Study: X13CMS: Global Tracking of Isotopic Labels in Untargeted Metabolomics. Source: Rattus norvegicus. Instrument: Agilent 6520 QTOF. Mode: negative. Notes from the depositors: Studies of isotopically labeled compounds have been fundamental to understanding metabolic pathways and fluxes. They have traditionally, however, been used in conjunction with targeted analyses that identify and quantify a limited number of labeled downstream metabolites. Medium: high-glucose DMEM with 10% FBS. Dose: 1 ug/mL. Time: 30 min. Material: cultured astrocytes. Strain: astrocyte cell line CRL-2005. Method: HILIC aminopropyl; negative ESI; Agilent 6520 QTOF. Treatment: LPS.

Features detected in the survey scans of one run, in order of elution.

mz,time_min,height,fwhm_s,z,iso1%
382.035,19.29,2.7e3,39,-,-
753.766,19.29,2.7e3,17,-,-
811.721,19.32,2.6e3,19,-,-
291.925,19.34,3.5e3,42,-,-
888.857,19.34,2.4e3,8,-,-
877.502,19.35,2.9e3,49,-,-
987.580,19.35,2.5e3,10,-,-
964.456,19.35,2.3e3,8,-,-
192.065,19.40,4.3e3,44,-,-
484.939,19.40,3.7e3,68,-,-
830.902,19.40,2.8e3,22,-,-
148.981,19.43,5.6e3,155,-,-
987.561,19.45,2.5e3,54,-,-
900.662,19.45,2.3e3,8,-,-
643.665,19.45,2.3e3,31,-,-
675.586,19.46,2.4e3,12,-,-
900.539,19.48,3.6e3,22,-,-
624.894,19.49,2.4e3,44,-,-
1078.405,19.51,2.5e3,13,-,-
789.582,19.51,2.5e3,13,-,-
704.569,19.53,2.4e3,30,-,-
1136.361,19.54,2.8e3,49,-,-
88.040,19.56,8.1e3,88,-,-
792.422,19.56,3.2e3,32,-,-
753.753,19.57,3.0e3,24,-,-
813.681,19.57,2.9e3,15,-,-
518.851,19.57,2.7e3,91,-,-
673.594,19.57,2.4e3,33,-,-
798.412,19.57,2.3e3,47,-,-
844.559,19.59,3.9e3,22,-,-
900.674,19.59,3.0e3,13,-,-
1140.341,19.59,2.6e3,43,-,-
962.477,19.60,3.7e3,38,-,-
757.616,19.60,3.5e3,24,-,-
725.732,19.60,3.2e3,14,-,-
837.737,19.60,2.5e3,11,-,-
718.810,19.62,3.0e3,8,-,-
727.640,19.62,2.9e3,9,-,-
540.891,19.62,2.8e3,28,-,-
880.512,19.62,2.6e3,26,-,-
872.602,19.62,2.5e3,28,-,-
785.640,19.62,2.4e3,6,-,-
844.579,19.64,3.7e3,6,-,-
933.497,19.64,3.0e3,42,-,-
903.528,19.65,3.1e3,41,-,-
458.890,19.65,3.1e3,68,-,-
1190.462,19.65,2.6e3,67,-,-
424.981,19.67,7.5e3,91,-,-
542.895,19.67,3.1e3,73,-,-
929.581,19.67,2.5e3,12,-,-
402.938,19.68,5.2e3,83,-,-
847.540,19.68,2.6e3,22,-,-
1078.402,19.68,2.5e3,29,-,-
935.482,19.68,2.4e3,34,-,-
1020.447,19.70,2.9e3,26,-,-
698.660,19.70,2.8e3,27,-,-
542.897,19.70,2.8e3,40,-,-
1078.393,19.70,2.8e3,13,-,-
694.739,19.70,2.7e3,38,-,-
783.683,19.70,2.6e3,16,-,-
901.585,19.70,2.5e3,37,-,-
844.562,19.71,4.5e3,8,-,-
960.536,19.71,2.9e3,16,-,-
725.724,19.71,2.9e3,18,-,-
874.549,19.71,2.7e3,30,-,-
1022.423,19.71,2.6e3,45,-,-
460.896,19.73,3.7e3,89,-,-
696.742,19.73,3.2e3,52,-,-
752.767,19.73,2.6e3,15,-,-
845.552,19.75,2.9e3,28,-,-
931.558,19.75,2.6e3,31,-,-
637.796,19.75,2.4e3,36,-,-
989.529,19.75,2.4e3,8,-,-
809.748,19.78,3.6e3,72,-,-
959.558,19.78,2.4e3,48,-,-
900.539,19.79,4.3e3,22,-,-
482.937,19.79,3.9e3,80,-,-
568.975,19.79,2.8e3,43,-,-
777.845,19.79,2.6e3,8,-,-
989.538,19.79,2.4e3,54,-,-
695.774,19.79,2.4e3,5,-,-
930.565,19.81,2.7e3,39,-,-
400.935,19.82,5.9e3,82,-,-
842.690,19.82,4.1e3,12,-,-
810.740,19.82,3.2e3,48,-,-
1010.616,19.82,3.2e3,54,-,-
784.757,19.82,3.1e3,32,-,-
813.669,19.82,3.1e3,37,-,-
841.677,19.82,2.8e3,20,-,-
988.539,19.82,2.4e3,54,-,-
956.638,19.84,3.9e3,53,-,-
808.767,19.84,2.7e3,21,-,-
753.740,19.84,2.7e3,23,-,-
404.934,19.84,2.4e3,52,-,-
954.651,19.85,3.5e3,50,1,63
535.072,19.85,3.3e3,76,-,-
665.852,19.85,2.4e3,9,-,-
783.711,19.85,2.4e3,5,-,-
900.674,19.87,3.6e3,12,-,-
720.816,19.89,1.1e4,44,-,-
